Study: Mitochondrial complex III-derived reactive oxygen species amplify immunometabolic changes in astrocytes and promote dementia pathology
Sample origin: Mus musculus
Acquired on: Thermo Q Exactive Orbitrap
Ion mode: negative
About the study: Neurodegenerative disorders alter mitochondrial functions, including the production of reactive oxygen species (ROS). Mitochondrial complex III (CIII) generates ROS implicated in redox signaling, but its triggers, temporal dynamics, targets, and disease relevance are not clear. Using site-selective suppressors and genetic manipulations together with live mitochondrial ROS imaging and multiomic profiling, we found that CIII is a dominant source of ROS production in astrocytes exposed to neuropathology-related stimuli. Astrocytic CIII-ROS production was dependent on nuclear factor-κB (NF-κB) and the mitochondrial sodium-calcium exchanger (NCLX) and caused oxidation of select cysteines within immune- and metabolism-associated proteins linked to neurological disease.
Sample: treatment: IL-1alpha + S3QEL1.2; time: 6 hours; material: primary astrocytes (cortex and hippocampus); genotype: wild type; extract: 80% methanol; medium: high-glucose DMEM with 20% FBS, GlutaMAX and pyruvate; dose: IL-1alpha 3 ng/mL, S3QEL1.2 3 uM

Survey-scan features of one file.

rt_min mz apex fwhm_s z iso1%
1.75 421.227 4.0e4 13 - -
1.75 915.598 3.9e4 7 - -
1.77 764.520 3.4e5 17 1 45
1.77 844.606 3.1e5 17 1 50
1.77 864.576 2.8e5 13 1 54
1.77 788.520 1.9e5 11 1 60
1.77 820.567 1.8e5 15 1 52
1.77 892.607 1.4e5 13 1 53
1.77 313.078 1.2e5 17 - -
1.77 804.576 9.4e4 18 - -
1.77 701.535 7.4e4 11 1 44
1.77 869.572 6.4e4 11 - -
1.77 852.612 6.3e4 12 1 60
1.77 916.604 4.0e4 11 - -
1.77 862.560 4.0e4 11 1 55
1.77 495.336 3.4e4 7 - -
1.77 96.292 3.3e4 8 - -
1.79 816.576 3.2e5 14 1 51
1.79 722.513 2.4e5 18 1 47
1.79 838.560 2.3e5 17 - -
1.79 772.528 1.7e5 17 1 59
1.79 746.513 1.6e5 18 1 68
1.79 738.508 1.5e5 18 - -
1.79 842.551 1.1e5 16 1 57
1.79 894.622 1.1e5 13 1 51
1.79 890.591 8.7e4 11 1 52
1.79 566.152 7.9e4 8 - -
1.79 433.140 7.1e4 13 - -
1.79 844.562 6.4e4 13 - -
1.79 824.581 5.1e4 10 - -
1.79 240.059 3.4e4 12 - -
1.79 830.590 3.3e4 11 - -
1.79 93.401 3.1e4 11 - -
1.81 766.540 3.7e5 20 - -
1.81 792.577 2.8e5 21 1 44
1.81 239.060 2.6e5 23 - -
1.81 556.123 2.3e5 20 1 39
1.81 762.506 2.2e5 17 1 48
1.81 834.529 2.0e5 19 1 64
1.81 750.544 1.9e5 21 - -
1.81 465.289 1.9e5 17 1 28
1.81 165.041 1.9e5 15 - -
1.81 774.543 1.3e5 18 - -
1.81 794.546 8.9e4 21 1 49
1.81 812.543 8.6e4 19 - -
1.81 343.170 7.5e4 15 - -
1.81 868.569 6.8e4 19 - -
1.81 223.028 6.1e4 26 - -
1.81 792.540 5.5e4 19 - -
1.81 242.176 5.5e4 13 - -
1.81 768.549 5.4e4 25 - -
1.81 90.958 5.2e4 12 - -
1.81 852.574 4.6e4 11 - -
1.81 752.554 3.3e4 11 - -
1.81 736.491 3.2e4 6 - -
1.81 235.181 2.8e4 13 - -
1.83 388.155 1.7e5 14 - -
1.83 776.558 1.0e5 19 - -
1.83 339.200 8.9e4 15 - -
1.83 716.523 8.5e4 25 1 49
1.83 742.539 7.1e4 20 - -
1.83 814.561 5.7e4 12 - -
1.83 437.257 5.5e4 13 - -
1.83 412.343 4.5e4 11 - -
1.83 258.122 3.9e4 11 - -
1.83 467.265 3.9e4 9 - -
1.83 826.559 3.6e4 14 - -
1.83 493.320 3.1e4 13 - -
1.85 885.549 4.2e5 19 1 54
1.85 287.143 2.3e5 15 2 28
1.85 333.280 2.3e5 14 1 22
1.85 325.184 2.1e5 14 1 20
1.85 836.544 2.0e5 19 1 46
1.85 883.534 1.6e5 18 1 56
1.85 839.563 1.4e5 20 - -
1.85 467.305 1.1e5 15 - -
1.85 250.145 7.7e4 18 - -
1.85 319.264 7.2e4 15 - -
1.85 739.511 6.3e4 20 1 58
1.85 523.146 5.9e4 14 - -
1.85 388.253 5.8e4 19 - -
1.85 808.513 5.2e4 18 - -
1.85 805.580 4.7e4 13 - -
1.85 389.291 3.5e4 5 - -
1.85 358.296 3.3e4 6 - -
1.87 146.966 2.6e5 6 - -
1.87 311.168 1.9e5 14 1 22
1.87 280.135 1.9e5 13 2 31
1.87 341.270 1.4e5 15 - -
1.87 751.547 9.2e4 20 - -
1.87 311.295 9.2e4 18 - -
1.87 583.143 8.5e4 14 - -
1.87 297.280 8.5e4 15 - -
1.87 384.312 5.8e4 13 - -
1.87 363.210 5.0e4 18 - -
1.87 832.512 3.8e4 10 - -
1.87 309.109 3.6e4 9 - -
1.89 274.124 2.6e5 12 2 28
1.89 295.264 1.7e5 15 1 26
1.89 767.543 1.7e5 21 - -
1.89 810.529 1.7e5 21 1 58
1.89 846.621 1.2e5 20 1 44
1.89 473.217 8.0e4 11 - -
1.89 283.243 5.8e4 13 - -
1.89 786.529 5.3e4 19 - -
1.89 72.985 4.0e4 7 - -
1.89 761.517 3.5e4 11 - -
1.91 307.264 3.4e5 17 1 23
1.91 309.280 3.3e5 14 1 24
1.91 761.581 2.4e5 18 1 47
1.91 433.217 2.3e5 17 1 27
1.91 354.247 1.6e5 17 1 28
1.91 857.518 1.1e5 19 1 55
1.91 205.160 1.0e5 14 - -
1.91 789.611 6.5e4 24 - -
1.91 393.228 5.3e4 15 - -
1.91 778.564 5.0e4 17 - -
1.91 359.295 4.3e4 12 - -
1.91 871.690 3.9e4 8 - -
1.91 295.093 3.5e4 11 - -
1.91 743.542 3.4e4 14 - -
1.93 272.119 2.4e5 14 2 31
1.93 266.119 1.2e5 17 2 35
1.93 233.154 9.3e4 28 - -
1.93 544.168 9.3e4 20 - -
1.93 274.131 8.6e4 18 - -
1.93 293.249 6.4e4 18 - -
1.93 351.220 5.9e4 17 - -
1.93 759.566 5.9e4 17 - -
1.93 445.199 5.8e4 15 - -
1.93 317.225 5.7e4 14 - -
1.93 279.127 5.5e4 12 - -
1.93 221.155 5.0e4 11 - -
1.93 700.528 4.8e4 20 - -
1.93 832.606 4.3e4 20 - -
1.93 70.314 4.3e4 13 - -
1.93 75.810 3.9e4 11 - -
1.93 342.273 3.7e4 7 - -
1.93 239.067 3.4e4 12 - -
1.95 122.025 4.1e5 69 - -
1.95 259.111 3.4e5 14 2 29
1.95 211.134 2.2e5 11 - -
1.95 788.546 1.9e5 20 1 42
1.95 547.261 1.1e5 17 - -
1.95 339.209 1.1e5 15 - -
1.95 297.153 8.7e4 13 - -
1.95 291.233 8.4e4 13 - -
1.95 760.515 7.2e4 14 - -
1.95 363.252 3.8e4 12 - -
1.95 763.559 2.8e4 7 - -
1.97 277.217 3.3e5 14 1 20
1.97 458.240 1.0e5 19 - -
1.97 158.910 7.8e4 11 - -
1.97 295.155 4.5e4 19 - -
1.97 222.093 4.5e4 6 - -
1.97 411.239 3.7e4 8 - -
1.97 317.250 3.4e4 16 - -
1.99 271.228 3.1e5 25 1 23
1.99 432.224 1.6e5 18 - -
1.99 337.236 5.3e4 14 - -
1.99 347.259 4.3e4 6 - -
1.99 142.026 3.6e4 68 - -
2.01 239.202 1.1e5 12 - -
2.01 281.124 1.1e5 17 - -
2.01 293.212 7.0e4 18 - -
2.01 399.220 5.9e4 14 - -
2.01 294.065 5.9e4 10 - -
2.01 247.170 5.7e4 13 - -
2.01 121.041 4.5e4 66 - -
2.01 546.165 4.0e4 10 - -
2.01 223.134 3.4e4 18 - -
2.03 297.243 4.2e5 17 1 19
2.03 319.228 1.4e5 14 1 31
2.03 144.965 1.4e5 8 - -
2.03 447.134 1.0e5 16 - -
2.03 281.143 7.2e4 8 - -
2.03 630.377 6.0e4 17 - -
2.03 341.206 5.0e4 13 - -
2.05 195.139 1.3e5 15 - -
2.05 548.108 1.2e5 18 1 29
2.05 295.069 1.1e5 10 - -
2.05 790.616 3.8e4 14 - -
2.05 101.036 3.3e4 293 - -
2.07 269.212 3.1e5 16 1 17
2.07 225.186 2.8e5 14 1 14
2.07 299.259 2.5e5 17 1 28
2.07 277.181 1.8e5 12 1 26
2.07 353.049 1.5e5 16 - -
2.07 141.019 1.1e5 25 - -
2.07 311.223 9.1e4 15 - -
2.07 243.196 8.6e4 13 - -
2.07 339.181 8.0e4 13 - -
2.07 225.133 5.8e4 13 - -
2.07 628.362 5.6e4 21 - -
2.07 321.243 4.6e4 13 - -
2.07 215.033 4.5e4 56 - -
2.07 235.170 4.3e4 15 - -
2.07 267.196 4.0e4 11 - -
2.09 277.144 1.9e5 11 1 17
2.09 295.227 8.7e4 18 - -
2.09 155.071 7.1e4 21 - -
2.09 223.170 6.8e4 12 - -
2.09 229.054 6.6e4 8 - -
2.09 451.273 5.3e4 13 - -
2.09 558.333 5.3e4 26 - -
2.09 273.092 4.8e4 11 - -
2.09 169.834 4.1e4 171 - -
2.09 141.056 4.1e4 48 - -
2.09 375.158 4.1e4 10 - -
2.09 566.382 3.9e4 24 - -
2.09 127.999 3.6e4 56 - -
2.09 265.217 3.2e4 11 - -
2.09 564.367 3.1e4 11 - -
2.11 213.186 3.1e5 15 1 15
2.11 215.038 1.3e5 10 - -
2.11 584.356 9.3e4 17 - -
2.11 351.127 8.6e4 11 - -
2.11 604.362 7.9e4 21 - -
2.11 173.025 6.5e4 10 - -
2.11 255.197 4.9e4 11 - -
2.11 296.044 4.7e4 11 - -
2.11 550.105 4.5e4 16 - -
2.11 217.181 3.5e4 12 - -
2.11 192.067 3.3e4 13 - -
2.11 381.080 3.2e4 9 - -
2.11 335.223 3.1e4 15 - -
2.11 185.057 3.0e4 73 - -
2.13 241.181 1.4e5 13 - -
2.13 329.152 8.6e4 12 - -
2.13 484.364 6.1e4 23 - -
2.13 279.197 4.8e4 12 - -
2.13 626.346 3.6e4 16 - -
2.13 153.056 2.8e4 170 - -
2.15 582.343 1.0e5 21 1 31
2.15 313.238 7.7e4 24 - -
2.15 492.346 7.5e4 28 - -
2.15 231.033 4.9e4 9 - -
2.15 225.062 4.4e4 10 - -
2.15 299.201 4.1e4 17 - -
2.15 128.072 3.1e4 19 - -
2.15 165.019 2.9e4 100 - -
2.15 331.150 2.8e4 6 - -
2.15 289.087 2.8e4 12 - -
2.17 155.027 1.3e5 12 - -
2.17 197.155 1.0e5 11 - -
2.17 568.362 7.6e4 23 - -
2.17 269.139 7.5e4 17 - -
2.17 309.172 6.0e4 29 - -
2.17 283.191 5.7e4 15 - -
2.17 239.165 5.2e4 15 - -
2.17 157.025 3.9e4 26 - -
2.17 365.139 3.8e4 15 - -
2.17 371.015 3.4e4 10 - -
2.17 154.062 3.1e4 69 - -
2.17 151.026 3.1e4 203 - -
2.19 464.314 8.0e4 25 - -
2.19 538.351 7.7e4 22 - -
2.19 483.298 5.8e4 18 - -
2.19 526.293 5.1e4 22 - -
2.19 241.108 4.2e4 13 - -
2.19 140.072 4.0e4 20 - -
2.19 413.200 3.9e4 15 - -
2.21 112.015 1.2e5 206 - -
2.21 259.137 6.0e4 13 - -
2.21 181.054 5.2e4 9 - -
2.21 584.383 4.5e4 20 - -
2.21 341.160 4.0e4 15 - -
2.21 249.149 3.7e4 11 - -
2.21 265.181 2.8e4 13 - -
2.23 185.155 2.2e5 14 - -
2.23 441.104 1.9e5 21 - -
2.23 215.165 1.1e5 14 - -
2.23 524.278 9.9e4 20 - -
2.23 244.137 7.5e4 11 - -
2.23 528.309 5.1e4 17 - -
2.23 456.333 3.2e4 16 - -
2.25 602.346 2.1e5 22 1 36
2.25 552.331 2.0e5 21 1 31
2.25 482.294 1.7e5 20 - -
2.25 462.299 1.1e5 21 1 30
2.25 578.346 1.0e5 21 1 35
2.25 458.349 4.8e4 20 - -
2.25 604.327 3.6e4 34 - -
2.25 179.046 3.2e4 50 - -
2.27 556.324 1.8e5 21 1 34
2.27 315.254 9.9e4 21 1 31
2.27 480.310 8.1e4 25 1 27
2.27 443.101 7.2e4 20 - -
2.27 566.346 6.1e4 25 - -
2.27 401.088 5.9e4 11 - -
2.27 239.092 3.5e4 12 - -
2.27 257.212 2.8e4 11 - -
2.29 367.064 3.5e5 12 1 22
2.29 500.278 2.1e5 22 1 31
2.29 530.302 1.1e5 21 1 30
2.29 201.022 9.5e4 5 - -
2.29 442.107 5.2e4 20 - -
2.29 227.165 3.7e4 19 - -
2.29 183.139 2.9e4 19 - -
2.29 554.310 2.9e4 18 - -
2.31 556.352 9.4e4 21 - -
2.31 540.331 8.2e4 24 1 26
2.31 385.075 3.9e4 10 - -
2.33 478.294 1.3e5 25 1 25
2.33 179.071 4.5e4 11 - -
2.33 379.216 3.2e4 13 - -
2.33 525.281 2.9e4 15 - -
2.35 169.123 8.9e4 14 - -
2.35 293.645 8.8e4 20 2 30
2.35 526.315 7.4e4 21 1 29
2.35 285.207 5.9e4 19 - -
2.35 248.990 3.8e4 9 - -
2.35 209.118 2.8e4 8 - -
2.37 213.150 2.0e5 16 1 13
2.37 436.283 1.3e5 23 1 23
2.37 253.144 6.6e4 13 - -
2.37 167.108 2.9e4 28 - -
2.41 452.278 8.9e4 23 - -
2.41 501.216 2.9e4 13 - -
2.44 249.032 7.7e4 10 - -
2.44 199.007 5.4e4 11 - -
2.46 483.169 8.8e4 14 1 30
2.46 144.045 5.6e4 11 - -
2.50 187.134 1.1e5 12 - -
2.50 270.025 1.1e5 10 - -
2.50 254.031 7.1e4 12 - -
2.50 270.117 7.1e4 18 - -
2.50 169.087 5.5e4 17 - -
2.50 329.233 2.9e4 23 - -
2.52 351.218 8.3e4 17 1 26
2.54 199.134 5.7e4 23 - -
2.54 387.194 3.0e4 10 - -
2.56 329.190 1.9e5 13 1 18
2.56 280.622 5.0e4 18 2 42
2.56 155.021 3.1e4 288 - -
2.61 201.113 6.6e4 13 - -
2.61 155.108 5.2e4 19 - -
2.63 277.017 7.7e4 12 - -
2.63 248.080 3.6e4 22 - -
2.65 279.629 3.6e4 20 - -
2.65 107.050 3.3e4 10 - -
2.65 619.288 3.1e4 24 - -
2.65 202.091 3.1e4 9 - -
2.67 271.985 5.4e4 10 - -
2.67 524.299 3.6e4 27 - -
2.69 215.165 1.1e5 14 1 14
2.72 173.118 6.1e4 14 - -
2.72 522.283 4.9e4 28 - -
2.72 599.320 3.5e4 29 - -
2.74 211.097 1.4e5 13 1 13
2.74 230.013 2.9e4 11 - -
2.76 141.092 5.6e4 23 - -
2.76 239.033 3.1e4 9 - -
2.78 221.118 5.4e4 12 - -
2.83 351.033 1.8e5 12 1 23
2.83 226.018 1.6e5 9 - -
2.83 185.118 7.2e4 40 - -
2.85 281.059 1.8e5 12 2 27
2.85 158.910 5.9e4 13 - -
2.85 242.013 3.5e4 12 - -
2.87 168.103 5.2e4 8 - -
2.87 329.170 4.6e4 13 2 55
2.89 201.150 9.3e4 7 - -
2.91 159.102 2.5e5 7 - -
2.91 171.103 1.4e5 46 1 9
2.91 203.002 8.1e4 13 - -
2.91 301.157 7.4e4 11 - -
2.91 278.153 6.8e4 7 - -
2.91 255.631 4.8e4 8 - -
2.91 245.139 4.2e4 5 - -
2.91 335.223 4.2e4 8 - -
2.91 213.113 3.2e4 9 - -
2.91 229.144 3.1e4 11 - -
2.94 183.102 1.1e5 9 - -
2.94 145.087 1.0e5 7 - -
2.94 175.097 7.8e4 5 - -
2.94 188.039 6.0e4 5 - -
2.94 347.244 5.3e4 5 - -
2.94 196.098 4.4e4 5 - -
2.94 333.207 3.8e4 9 - -
2.94 241.073 3.0e4 15 - -
2.96 272.124 7.4e4 11 2 27
2.96 207.012 2.9e4 9 - -
2.98 228.160 8.1e4 9 - -
2.98 100.986 5.6e4 269 - -
3.05 514.284 4.8e4 29 - -
3.05 194.046 3.4e4 21 - -
3.05 273.133 3.2e4 14 - -
3.07 211.010 5.5e4 16 - -
3.09 122.025 3.7e5 6 - -
3.09 154.928 3.5e4 105 - -
3.11 112.989 1.1e5 17 - -
3.11 112.981 9.2e4 9 - -
3.11 112.980 3.6e4 9 - -
3.13 112.954 2.8e4 15 - -
3.16 152.978 2.9e4 19 - -
3.18 182.046 3.9e5 24 1 9
3.18 156.912 1.4e5 26 - -
3.18 197.963 1.0e5 15 - -
3.18 226.978 9.9e4 14 - -
